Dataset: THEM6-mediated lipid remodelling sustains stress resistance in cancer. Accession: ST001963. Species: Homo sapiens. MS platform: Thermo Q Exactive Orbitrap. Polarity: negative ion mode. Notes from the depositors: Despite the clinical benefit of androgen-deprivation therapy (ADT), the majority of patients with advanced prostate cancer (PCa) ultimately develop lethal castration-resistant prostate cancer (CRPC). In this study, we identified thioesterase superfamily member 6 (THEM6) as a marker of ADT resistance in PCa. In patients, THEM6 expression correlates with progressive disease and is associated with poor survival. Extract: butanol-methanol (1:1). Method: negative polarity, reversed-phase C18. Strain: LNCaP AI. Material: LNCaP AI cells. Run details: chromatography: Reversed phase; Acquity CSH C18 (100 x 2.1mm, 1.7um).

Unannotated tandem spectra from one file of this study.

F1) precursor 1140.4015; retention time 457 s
mass = [78.9586,96.9695,178.8370,198.9184,300.8663,318.8762,336.8871,543.3536,604.1876,664.5900]
y = [12,18,13,17,74,100,57,14,13,13]

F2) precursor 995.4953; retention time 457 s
mass = [78.9587,96.9697,176.9363,194.9463,278.9683,538.1867,687.5397,713.9242,799.5380,898.8268]
y = [39,100,8,9,6,7,9,7,49,8]

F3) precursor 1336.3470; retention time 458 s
mass = [96.9698,131.0185,275.8547,300.8658,305.9469,318.8767,336.8873,959.3083]
y = [18,21,19,63,17,100,85,18]

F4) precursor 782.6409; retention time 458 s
mass = [56.9505,78.9587,84.9767,117.1213,168.0433,513.5656,722.6184,723.6171,775.8958]
y = [2,24,2,3,64,3,100,5,3]

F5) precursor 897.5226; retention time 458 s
mass = [78.9585,96.9602,96.9696,152.9961,176.9364,281.2487,307.2645,309.2794,687.5417,799.5494]
y = [18,45,100,5,6,99,99,7,13,70]

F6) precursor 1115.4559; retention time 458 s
mass = [96.8860,96.9693,98.0171,161.9121,198.9178,215.8558,216.9289,584.2867,632.6201,1043.3378]
y = [11,26,10,11,64,13,100,12,14,15]

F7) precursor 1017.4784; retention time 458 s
mass = [96.9696,198.9179,216.9291,299.8558,307.2636,314.9066,468.7501,542.2933,891.8835,934.7825]
y = [55,65,100,13,20,12,12,15,14,13]

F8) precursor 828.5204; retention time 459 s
mass = [78.9588,96.9697,122.9957,170.1306,244.9278,252.3117,305.2475,466.5504,495.8604,716.5264]
y = [29,100,2,2,2,2,5,2,3,3]

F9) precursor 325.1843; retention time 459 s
mass = [63.9467,152.9797,171.8150,183.0117,198.1542,325.1846]
y = [1,1,1,1,1,100]

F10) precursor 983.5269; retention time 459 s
mass = [90.8733,96.9603,241.0125,283.2645,303.2332,419.2582,531.8465,581.3134,885.5499,941.5766]
y = [10,17,18,24,45,15,11,16,100,11]

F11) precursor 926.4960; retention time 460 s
mass = [78.9588,96.9696,176.9358,194.9459,271.1478,306.2502,738.0671]
y = [21,100,16,11,2,2,2]

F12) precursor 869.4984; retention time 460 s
mass = [96.9601,152.9958,197.8616,255.2331,305.2492,306.2516,771.5219]
y = [16,4,3,37,100,4,55]
